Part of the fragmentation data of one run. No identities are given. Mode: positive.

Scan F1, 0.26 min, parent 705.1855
mass: 543.1348,705.1865,200.9752,423.0811,485.3038,486.3073,544.1380,281.8875,119.8340
relative abundance: 100,98,36,35,34,12,9,8,6

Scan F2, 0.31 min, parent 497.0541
mass: 316.9884,334.9962,214.9640,196.9531,244.9737,226.9644,274.9755,170.9969,256.9713,172.9531,189.0074
relative abundance: 100,64,39,16,14,11,8,7,7,6,4

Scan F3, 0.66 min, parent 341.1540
mass: 323.1485,295.1656,136.0748,110.0714,70.0654,97.0649,111.0351,134.9325,84.0808,53.0725
relative abundance: 100,61,57,57,56,54,54,52,50,40

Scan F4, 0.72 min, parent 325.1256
mass: 325.1264,85.0285,189.0432,70.0657,307.1208,261.1034,102.9012,84.0807,81.0334,219.0974,111.1274,57.0786
relative abundance: 100,6,6,6,5,4,4,4,4,4,4,3

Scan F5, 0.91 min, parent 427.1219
mass: 427.1217,125.0960,421.9142,170.1709,157.9149
relative abundance: 100,2,1,1,1

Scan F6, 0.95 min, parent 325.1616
mass: 325.1637,70.0654,225.1238,238.2964,84.0812,286.0369
relative abundance: 100,4,4,3,3,3

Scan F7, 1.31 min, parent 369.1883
mass: 369.1924,229.0389,316.9953,67.0342,195.0343
relative abundance: 100,9,8,7,7

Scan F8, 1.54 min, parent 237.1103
mass: 237.1103,151.0396,219.1023,183.0113,177.0920,191.1071,135.0809,220.1344,86.0586,121.0653,80.0093,78.9899,101.0614,55.9349
relative abundance: 100,7,6,4,4,4,4,4,3,3,3,3,3,2

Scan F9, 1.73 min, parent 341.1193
mass: 341.1189,323.1460,301.1260,295.7223,239.0879,270.7675,256.7603,250.8656,103.0395,142.9973
relative abundance: 100,4,3,3,3,2,2,2,2,2

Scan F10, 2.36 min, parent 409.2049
mass: 391.1941,278.1607,392.1998,184.0722
relative abundance: 100,17,11,8

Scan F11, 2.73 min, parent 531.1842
mass: 531.1836,123.0442,70.0656,86.0967,211.9527,416.3319,413.7105
relative abundance: 100,11,10,8,6,6,6

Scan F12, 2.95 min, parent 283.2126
mass: 70.0655,112.0870,283.2127
relative abundance: 100,66,12

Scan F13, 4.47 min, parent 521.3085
mass: 521.3056,95.0856,125.0963,107.0858,109.1015,133.1011,290.2122,137.0964,135.0805,121.1013,99.0806,71.0495,149.0958,97.0651,109.0650,119.0853,81.0702,95.0494,163.1121,143.1069,155.1071,67.0547,93.0701,111.0804,99.0444,145.1012,175.1129,137.0602,121.0650,55.0548,91.0544,83.0495,151.0755,183.1026,161.0974,131.0853
relative abundance: 100,11,11,11,11,10,10,9,7,7,6,6,6,6,6,6,5,5,5,5,5,5,5,5,5,4,4,4,4,4,4,4,4,4,4,4

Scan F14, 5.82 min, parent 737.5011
mass: 737.5057,81.0338,79.0546,227.1280,81.0700,184.0732,183.1174,149.0598,93.0699,97.1014,125.0596,412.8338,91.0543,579.0716,382.9550,112.0661,65.9434,382.3268,95.0854,135.0154,89.9421
relative abundance: 100,12,11,10,10,10,10,9,9,8,6,6,6,6,6,6,6,6,5,5,5

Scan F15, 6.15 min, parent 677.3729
mass: 677.3707,249.1099,89.0599,125.0967,515.3208,81.0702,95.0856,163.1132,83.0856,143.0857,109.1016,93.0698,121.1014,133.0856,572.1426,81.0334,107.0857,147.1163,80.0621,223.0352,67.0540
relative abundance: 100,16,15,14,12,12,11,10,9,8,8,8,8,8,7,7,7,7,7,7,5

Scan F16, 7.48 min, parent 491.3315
mass: 491.3330,57.0704,109.1013,95.0857,85.1014,89.0600,107.0858,71.0861,87.0446,97.1011,446.1697,93.0699,133.0861,69.0703,194.0280,81.0701,159.9709,149.0603,67.0547,60.0461
relative abundance: 100,13,10,10,10,10,9,9,8,7,7,7,7,7,6,6,6,6,6,5

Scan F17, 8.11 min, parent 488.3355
mass: 488.3309,149.0603,105.0341,89.0599,71.0858,107.0861,121.1017,147.9412,89.0083,57.0702,57.9592
relative abundance: 100,13,8,8,7,7,7,7,6,6,5

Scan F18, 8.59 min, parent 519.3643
mass: 519.3682,89.0598,190.0417,475.3046,458.4751,71.0860,207.9537,204.0329,57.0704
relative abundance: 100,11,8,8,7,7,7,6,5

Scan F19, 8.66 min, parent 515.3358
mass: 515.3326,265.8710,354.4149,111.0129,57.0210
relative abundance: 100,4,4,3,2

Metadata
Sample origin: Homo sapiens
Acquired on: Q Exactive
Extract: 50% ethanol
Swab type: S3
Method: C18 RP-UHPLC Q Exactive positive
Material: feces
Project: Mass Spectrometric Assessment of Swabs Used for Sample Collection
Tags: Swab, metabolomics, GNPS, feces
